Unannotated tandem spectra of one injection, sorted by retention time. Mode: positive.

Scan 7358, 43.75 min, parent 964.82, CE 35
964.42 100
709.90 68
946.57 55
919.23 39

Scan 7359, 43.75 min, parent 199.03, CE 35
181.08 100
157.99 34
163.10 23
111.05 21
82.99 20
95.14 15
93.00 14
97.07 14
68.93 14
107.04 13
107.93 13
156.23 12
99.85 12
125.08 10
126.05 9
72.20 9
139.05 9
83.91 8
80.94 8
180.04 8
96.12 7
110.34 7

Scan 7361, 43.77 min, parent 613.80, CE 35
585.22 100
604.67 97
595.49 93
455.19 79
559.63 59
596.31 53
440.78 47
302.70 35
371.34 25

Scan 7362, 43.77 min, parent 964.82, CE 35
831.70 100
748.31 57

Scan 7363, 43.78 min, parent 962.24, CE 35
911.79 100
572.60 67
943.77 56
825.29 34
740.25 31
816.17 27

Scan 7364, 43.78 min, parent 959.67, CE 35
329.25 100

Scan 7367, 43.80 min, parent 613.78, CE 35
571.89 100
551.20 90

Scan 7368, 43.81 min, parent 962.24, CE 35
943.92 100
925.55 100
897.73 68
856.51 31

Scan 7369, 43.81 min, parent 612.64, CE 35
594.40 100
521.28 42
357.49 26
467.89 20
427.88 18
381.18 17
344.39 11
567.69 10
271.07 9
570.87 9

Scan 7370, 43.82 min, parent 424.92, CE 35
407.31 100
406.06 80
262.27 31
174.66 25
337.00 24
291.02 18
293.21 17
353.08 14
370.87 14
186.06 12
323.27 9
395.02 9
381.01 9
235.05 9
122.88 8

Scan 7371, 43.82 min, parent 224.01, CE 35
182.95 100
206.89 27
165.19 14
184.79 8
204.15 5
180.11 5
200.77 5
167.24 4
193.16 4
177.96 2

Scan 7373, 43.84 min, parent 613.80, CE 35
604.02 100
578.44 13
271.17 12
595.50 8

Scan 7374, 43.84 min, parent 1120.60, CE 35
1102.52 100
989.86 24
1065.45 23
977.44 22
736.52 22

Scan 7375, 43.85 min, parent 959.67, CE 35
840.84 100
949.77 90
383.35 25

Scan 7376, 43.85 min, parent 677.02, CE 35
658.96 100
661.33 46
620.59 38
658.35 37
612.56 35
632.86 32
522.79 29
569.37 24
636.93 14

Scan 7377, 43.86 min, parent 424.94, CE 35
407.34 100
363.06 35
396.68 32
231.01 22
406.45 18
189.12 17
315.05 17
267.17 15
380.36 12
393.17 12
233.35 12
383.72 12
327.50 11
410.28 11
369.64 8
361.26 8
136.82 8
323.30 8
165.29 8
264.22 7
288.22 7
122.80 7

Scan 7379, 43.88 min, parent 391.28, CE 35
279.42 100
148.97 77
190.74 61
260.67 54
278.11 49
373.86 42
271.00 38
261.85 23
280.39 16
357.07 15

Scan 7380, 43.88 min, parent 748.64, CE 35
667.09 100
441.63 70
712.57 59
407.71 56
748.91 54
687.59 29
730.61 22

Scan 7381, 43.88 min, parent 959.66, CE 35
959.53 100
888.42 77
911.59 57
381.19 57
720.30 53
921.79 43

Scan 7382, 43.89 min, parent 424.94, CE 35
407.40 100
389.29 80
329.59 68
405.82 65
365.55 62
379.03 60
406.47 55
415.81 54
340.52 43
289.28 41
330.24 39
416.65 39
243.22 37
323.22 32
295.98 26
327.15 25
239.02 24
392.70 23
148.92 22
397.64 19
369.11 18
383.15 17

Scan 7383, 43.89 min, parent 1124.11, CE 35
305.93 100

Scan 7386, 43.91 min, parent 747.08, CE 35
711.97 100
450.76 25
386.56 17

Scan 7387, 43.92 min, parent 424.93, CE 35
407.12 100
406.02 31
262.84 25
369.50 20
309.31 18
225.44 18
312.11 18
354.98 17
236.05 14
380.31 14
333.25 13
424.92 12
313.80 11
223.31 11
274.95 10
383.65 9
367.48 9
217.91 9
243.07 8
278.02 6
341.41 6
356.53 5

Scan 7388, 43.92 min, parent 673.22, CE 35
655.58 100
621.21 90
581.86 81
614.60 51
654.92 50
660.63 36
631.92 31
552.51 28
673.52 28
626.44 23
298.34 22
438.01 19
572.48 19
585.90 18
605.85 17

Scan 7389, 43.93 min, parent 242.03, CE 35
200.74 100
224.26 57
226.63 10
210.04 9
196.06 7
82.83 7
225.11 6
218.91 6
195.38 4
193.36 3
187.93 3
223.18 3
160.08 2

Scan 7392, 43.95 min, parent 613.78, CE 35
384.88 100
598.67 50

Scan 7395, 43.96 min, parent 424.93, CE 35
407.13 100
406.34 35
365.42 28
383.17 28
284.26 25
410.45 23
323.40 20
309.04 16
331.40 15
361.32 15
197.29 14
169.31 14
163.14 12
307.33 12
270.96 12
195.11 10
298.44 10
335.65 10
347.36 10
301.18 9
342.21 8
319.21 8

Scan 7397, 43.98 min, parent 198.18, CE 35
96.92 100
82.93 45
135.05 33
156.56 22
163.03 21
177.00 20
121.10 19
139.16 18
128.13 16
179.83 15
107.12 13
142.10 13
135.91 9
105.15 9
170.15 9
95.06 9
99.02 9
71.11 8
80.89 8
114.28 8
85.02 7
123.97 6

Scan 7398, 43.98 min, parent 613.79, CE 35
556.18 100
595.50 57
599.23 52
594.58 36
356.20 35
243.09 34
532.14 32
572.88 30
593.87 23
596.42 21
265.15 11

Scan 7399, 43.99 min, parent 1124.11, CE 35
1021.21 100
895.97 87
780.35 62

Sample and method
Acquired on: LTQ-FT (Thermo Fisher Scientific)
Sample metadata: blank or medium control
Project: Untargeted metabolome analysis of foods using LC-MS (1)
